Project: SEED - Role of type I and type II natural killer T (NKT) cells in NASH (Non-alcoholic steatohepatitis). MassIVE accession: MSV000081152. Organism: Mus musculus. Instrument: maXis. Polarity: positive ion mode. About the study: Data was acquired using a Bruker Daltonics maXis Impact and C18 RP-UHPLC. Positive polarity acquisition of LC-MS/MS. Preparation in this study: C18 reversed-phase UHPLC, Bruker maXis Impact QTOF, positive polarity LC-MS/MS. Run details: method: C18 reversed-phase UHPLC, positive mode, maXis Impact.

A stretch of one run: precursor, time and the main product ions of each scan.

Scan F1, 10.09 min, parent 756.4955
- 756.4955 [999]
- 87.0451 [214]
- 203.1282 [43]
- 733.4932 [36]
- 200.1206 [28]
- 533.3326 [25]
- 733.9963 [25]

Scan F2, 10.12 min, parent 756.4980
- 756.4949 [999]
- 87.0447 [151]
- 733.4962 [34]
- 533.3291 [31]
- 203.1299 [30]
- 734.0004 [29]

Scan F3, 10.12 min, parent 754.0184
- 87.0455 [999]
- 203.1281 [432]
- 145.0850 [230]
- 751.8341 [200]
- 175.1322 [197]

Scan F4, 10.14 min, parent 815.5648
- 815.5642 [999]
- 117.0912 [61]
- 175.1316 [48]
- 157.1048 [34]
- 447.2974 [33]
- 331.2090 [23]
- 355.8453 [20]
- 505.3390 [19]
- 233.1729 [18]
- 255.1540 [18]
- 215.1458 [17]
- 99.0813 [17]

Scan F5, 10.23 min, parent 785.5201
- 785.5161 [999]
- 87.0456 [134]
- 203.1262 [85]
- 81.0328 [33]
- 783.5182 [29]
- 763.0233 [29]
- 417.2485 [28]
- 115.0743 [24]
- 261.1710 [24]
- 782.8671 [23]

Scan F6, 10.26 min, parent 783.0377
- 87.0446 [999]
- 203.1291 [490]
- 233.1756 [285]
- 145.0842 [233]
- 261.1730 [165]
- 200.1194 [160]
- 175.1317 [150]
- 763.0152 [145]
- 117.0898 [143]
- 417.2493 [140]
- 783.0341 [140]

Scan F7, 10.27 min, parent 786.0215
- 786.0196 [999]
- 87.0441 [213]
- 782.8586 [65]
- 203.1280 [60]
- 783.1829 [46]
- 145.0853 [36]
- 261.1678 [33]
- 783.8897 [33]
- 763.0239 [32]

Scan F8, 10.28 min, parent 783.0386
- 87.0451 [999]
- 781.1863 [785]
- 203.1258 [375]
- 200.1226 [217]
- 175.1331 [215]
- 358.0735 [195]
- 341.2001 [188]
- 319.2137 [180]
- 475.2893 [180]
- 762.5135 [164]
- 763.0225 [161]
- 374.0967 [154]
- 783.0334 [154]
- 229.1451 [133]

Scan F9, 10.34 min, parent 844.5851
- 844.5823 [999]
- 175.1328 [74]
- 117.0911 [67]
- 186.1235 [56]
- 273.1874 [31]
- 487.3342 [30]
- 841.2452 [26]
- 447.2972 [24]
- 371.2301 [24]
- 505.3331 [22]
- 621.4225 [21]
- 215.1425 [20]

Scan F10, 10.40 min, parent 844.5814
- 844.5830 [999]
- 175.1338 [74]
- 186.1247 [56]
- 563.3907 [48]
- 389.2556 [35]
- 117.0911 [35]
- 447.2939 [31]
- 233.1787 [29]
- 99.0813 [27]
- 87.0460 [24]

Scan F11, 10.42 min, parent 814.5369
- 814.5373 [999]
- 87.0450 [171]
- 203.1276 [79]
- 812.5605 [39]
- 261.1664 [37]
- 792.0322 [28]
- 475.2784 [26]

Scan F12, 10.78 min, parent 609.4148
- 609.4131 [999]
- 117.0918 [56]
- 607.4213 [41]
- 313.1942 [40]

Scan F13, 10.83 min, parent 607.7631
- 117.0922 [999]
- 604.4106 [784]
- 233.1748 [615]
- 605.4170 [593]
- 158.9632 [553]

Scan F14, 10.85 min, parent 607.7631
- 604.4151 [999]
- 447.2964 [960]
- 389.2511 [922]
- 117.0909 [899]
- 438.2881 [815]
- 184.8922 [776]
- 563.3735 [776]
- 371.1616 [699]
- 371.2445 [676]
- 331.2058 [669]
- 409.2740 [669]
- 135.0053 [653]
- 313.1993 [622]
- 505.3294 [607]

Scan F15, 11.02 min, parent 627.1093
- 624.0308 [999]
- 226.9499 [912]
- 158.9646 [546]
- 624.4330 [360]
- 216.9215 [358]
- 90.9766 [352]
- 625.4371 [243]
- 117.0912 [235]
- 313.1933 [227]

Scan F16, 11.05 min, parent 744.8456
- 744.8433 [999]
- 467.3089 [117]
- 87.0437 [99]
- 389.2418 [92]
- 117.0910 [76]
- 175.1320 [74]
- 679.4671 [64]
- 233.1741 [60]
- 496.3390 [56]
- 409.2601 [56]
- 447.2921 [54]
- 452.7893 [51]

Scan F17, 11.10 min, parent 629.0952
- 629.0972 [999]
- 158.9640 [60]
- 380.2483 [58]
- 226.9489 [55]
- 505.3376 [54]
- 389.2509 [53]
- 351.2267 [47]
- 175.1341 [45]
- 621.4162 [40]
- 563.3734 [39]
- 447.2888 [28]
- 90.9754 [26]
- 355.0605 [26]
- 554.8668 [25]
- 390.2531 [24]
- 409.2702 [23]
- 380.7567 [23]

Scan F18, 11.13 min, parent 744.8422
- 744.8425 [999]
- 117.0904 [161]
- 226.9496 [152]
- 158.9638 [132]
- 87.0454 [123]
- 409.2630 [112]
- 679.4602 [102]
- 438.2861 [97]
- 525.8550 [97]
- 447.2879 [91]
- 467.3108 [86]
- 554.3840 [75]
- 409.7724 [74]
- 505.3417 [74]
- 389.2479 [70]
- 175.1334 [64]
- 621.4108 [63]
- 603.4111 [59]

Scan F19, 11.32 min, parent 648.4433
- 648.4437 [999]
- 226.9514 [82]
- 158.9634 [52]
- 646.9307 [50]
- 175.1324 [44]
- 117.0920 [41]
- 107.9692 [37]
- 389.2503 [35]
- 447.2920 [29]
- 646.4336 [28]
- 243.9410 [25]
- 467.8143 [23]
- 371.2375 [22]
- 200.1214 [21]
- 157.1221 [21]
- 90.9779 [21]
- 409.2672 [19]

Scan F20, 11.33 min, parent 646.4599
- 226.9503 [999]
- 117.0898 [624]
- 175.1295 [569]
- 563.3879 [559]
- 90.9786 [541]
- 158.9626 [522]
- 409.2686 [486]
- 389.2499 [472]
- 438.2899 [430]
- 505.3322 [384]
- 390.2607 [370]
- 255.1538 [356]
- 308.9118 [356]
- 447.2838 [356]

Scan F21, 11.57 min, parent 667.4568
- 667.4561 [999]
- 226.9503 [414]
- 158.9643 [322]
- 90.9770 [65]
- 117.0902 [54]
- 648.1086 [50]
- 362.9239 [39]
- 175.1296 [39]
- 621.4191 [36]
- 162.9994 [35]
- 294.9403 [34]

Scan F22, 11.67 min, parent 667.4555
- 667.4568 [999]
- 226.9515 [246]
- 158.9632 [113]
- 117.0904 [50]
- 90.9774 [35]
- 409.2668 [35]
- 447.2972 [34]
- 429.2870 [31]
- 505.3372 [30]
- 175.1322 [26]
- 621.4195 [26]
- 389.2607 [24]
- 646.4258 [23]
- 438.7924 [21]
- 563.3816 [20]
- 380.2477 [19]
- 664.4490 [19]
- 564.3832 [19]

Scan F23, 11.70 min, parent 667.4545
- 667.4563 [999]
- 226.9523 [167]
- 158.9639 [116]
- 389.2539 [47]
- 505.3398 [36]
- 90.9783 [32]
- 87.0449 [31]
- 117.0904 [29]
- 496.3323 [26]
- 621.4244 [23]
- 525.3610 [22]
- 409.2678 [22]
- 447.2761 [19]
- 380.2513 [18]
- 563.3779 [18]
- 622.4228 [17]
- 664.4459 [17]
- 294.9363 [17]

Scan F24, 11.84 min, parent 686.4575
- 686.4495 [999]
- 226.9509 [171]
- 667.7897 [167]
- 667.4651 [132]
- 158.9633 [86]
- 683.4363 [72]
- 243.9395 [71]
- 684.4393 [71]
- 87.0459 [63]
- 157.1192 [60]
- 298.9769 [60]

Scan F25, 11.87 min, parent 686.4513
- 686.4576 [999]
- 158.9617 [77]
- 87.0451 [70]
- 226.9513 [70]
- 667.7939 [57]
- 683.4460 [50]
- 216.9249 [49]
- 319.2154 [43]
- 145.0867 [41]
- 186.1272 [40]
- 667.4482 [40]

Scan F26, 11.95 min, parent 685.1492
- 226.9496 [999]
- 243.9396 [569]
- 438.2874 [558]
- 90.9781 [554]
- 671.1193 [494]
- 683.4429 [486]
- 117.0904 [475]
- 186.1230 [438]
- 255.1588 [382]
- 175.1320 [363]
- 682.2061 [344]
- 371.2437 [340]
- 87.0468 [337]
- 467.3045 [326]
- 145.0889 [322]
- 389.2501 [322]
- 447.2904 [314]
- 157.1050 [307]

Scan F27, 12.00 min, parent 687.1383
- 687.1385 [999]
- 226.9506 [75]
- 117.0919 [59]
- 525.3509 [38]
- 685.4501 [34]
- 175.1363 [34]
- 447.2875 [34]
- 158.9645 [33]
- 683.9471 [32]
- 467.8135 [30]
- 233.1758 [29]
- 429.2806 [29]
- 621.4111 [28]
- 409.2654 [28]
- 389.2513 [25]
- 671.1175 [24]
- 671.4531 [24]
- 331.2082 [24]
